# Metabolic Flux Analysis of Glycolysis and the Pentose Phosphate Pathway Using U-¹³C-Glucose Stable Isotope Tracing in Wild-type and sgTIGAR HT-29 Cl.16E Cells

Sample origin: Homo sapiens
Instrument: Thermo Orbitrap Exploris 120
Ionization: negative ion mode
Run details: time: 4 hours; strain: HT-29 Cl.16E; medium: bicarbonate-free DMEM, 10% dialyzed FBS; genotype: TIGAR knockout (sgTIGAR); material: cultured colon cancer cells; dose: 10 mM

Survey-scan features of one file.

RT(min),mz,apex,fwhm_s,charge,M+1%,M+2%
6.61,571.9761,4.6e5,5,-,-,-
6.61,116.0256,1.7e6,2,-,-,-
6.61,88.0396,2.6e5,7,-,-,-
6.61,403.9983,1.9e5,6,-,-,-
6.62,569.9686,1.4e6,6,1,37,-
6.62,251.9617,6.6e5,5,-,-,-
6.62,130.9986,5.0e5,6,-,-,-
6.62,130.0227,4.8e5,7,-,-,-
6.62,132.0294,3.2e5,5,-,-,-
6.62,133.0328,2.4e5,7,-,-,-
6.62,179.0293,1.9e5,5,-,-,-
6.62,219.0229,1.8e5,2,-,-,-
6.62,252.9603,1.7e5,1,-,-,-
6.62,87.0087,1.6e6,7,-,-,-
6.62,88.0121,7.9e5,8,-,-,-
6.62,177.0225,6.7e5,3,-,-,-
6.62,86.0328,6.5e5,7,-,-,-
6.62,175.0248,6.5e5,2,-,-,-
6.62,85.0295,6.3e5,8,-,-,-
6.62,157.0143,5.8e5,2,-,-,-
6.62,178.0259,5.2e5,7,-,-,-
6.62,90.0188,4.5e5,3,-,-,-
6.62,131.0261,4.4e5,4,-,-,-
6.62,556.1300,3.5e5,3,1,38,-
6.62,410.9139,3.3e5,4,-,-,-
6.62,133.0053,2.8e5,5,-,-,-
6.62,87.0362,2.8e5,5,-,-,-
6.62,203.0231,2.5e5,5,-,-,-
6.62,558.1365,1.9e5,2,-,-,-
6.62,408.0116,1.8e6,5,1,28,-
6.62,78.9590,1.4e6,3,-,-,-
6.62,564.9518,1.4e6,7,1,25,16
6.62,610.1130,8.9e5,7,1,42,-
6.62,410.0183,6.2e5,5,-,-,-
6.62,392.9033,5.1e5,3,-,-,-
6.62,649.1010,4.7e5,7,1,23,-
6.62,415.9306,3.6e5,5,-,-,-
6.62,255.4733,2.5e5,5,-,-,-
6.62,254.9715,2.4e5,2,-,-,-
6.62,74.0248,2.3e5,3,-,-,-
6.62,509.9476,2.0e5,2,-,-,-
6.62,571.5364,1.9e5,1,-,-,-
6.62,498.9622,1.9e5,1,1,53,-
6.63,116.0256,1.7e6,4,-,-,-
6.63,397.9201,6.2e5,5,-,-,-
6.63,554.1232,5.9e5,3,1,30,-
6.63,620.1760,5.0e5,4,1,41,-
6.63,89.0154,4.4e5,7,-,-,-
6.63,562.5517,4.0e5,4,2,65,-
6.63,558.5387,2.4e5,5,-,-,-
6.63,866.1194,2.0e5,3,2,85,-
6.63,133.0143,1.7e6,5,-,-,-
6.63,203.0866,1.4e6,4,-,-,-
6.63,308.0834,9.1e5,3,1,26,-
6.63,561.5490,5.6e5,3,-,-,-
6.63,496.4543,2.4e5,4,2,49,-
6.63,869.6322,2.3e5,5,-,-,-
6.63,152.7873,2.2e5,3,-,-,-
6.63,203.0496,1.8e5,5,-,-,-
6.63,166.9838,1.8e5,3,-,-,-
6.64,307.0701,1.8e6,3,-,-,-
6.64,296.0635,1.3e6,3,2,35,-
6.64,308.5803,1.0e6,4,2,55,-
6.64,254.4701,7.2e5,4,-,-,-
6.64,560.5462,7.0e5,3,2,48,-
6.64,297.0667,6.9e5,2,-,-,-
6.64,316.0596,5.9e5,3,2,25,-
6.64,210.0884,4.8e5,3,-,-,-
6.64,482.1022,4.2e5,4,-,-,-
6.64,310.0900,4.0e5,3,1,35,-
6.64,559.0402,3.4e5,3,2,78,-
6.64,317.0573,2.9e5,2,-,-,-
6.64,619.1582,2.8e5,3,-,-,-
6.64,342.0618,2.7e5,3,-,-,-
6.64,275.0173,2.2e5,3,-,-,-
6.64,252.4625,1.9e5,3,-,-,-
6.64,88.0404,1.9e5,10,-,-,-
6.64,326.0429,1.8e5,5,-,-,-
6.64,70.3478,1.8e5,4,-,-,-
6.64,254.0782,1.5e6,4,1,16,-
6.64,128.0353,1.2e6,4,-,-,-
6.64,308.0732,9.7e5,3,2,36,-
6.64,201.0710,7.0e5,5,-,-,-
6.64,256.0851,5.3e5,2,-,-,-
6.64,276.1022,5.3e5,4,-,-,-
6.64,558.0378,5.3e5,4,-,-,-
6.64,298.0701,4.9e5,2,2,40,-
6.64,197.0568,3.5e5,1,-,-,-
6.64,288.0660,3.4e5,3,-,-,-
6.64,411.0217,2.8e5,5,-,-,-
6.64,235.9736,2.2e5,7,-,-,-
6.65,173.0092,1.4e6,4,-,-,-
6.65,78.9590,1.3e6,4,-,-,-
6.65,143.0462,1.1e6,4,-,-,-
6.65,562.0504,5.6e5,2,-,-,-
6.65,638.1440,4.8e5,4,-,-,-
6.65,486.9746,3.8e5,5,-,-,-
6.65,179.0462,3.6e5,4,-,-,-
6.65,572.9785,2.6e5,5,-,-,-
6.65,484.1087,1.8e5,3,-,-,-
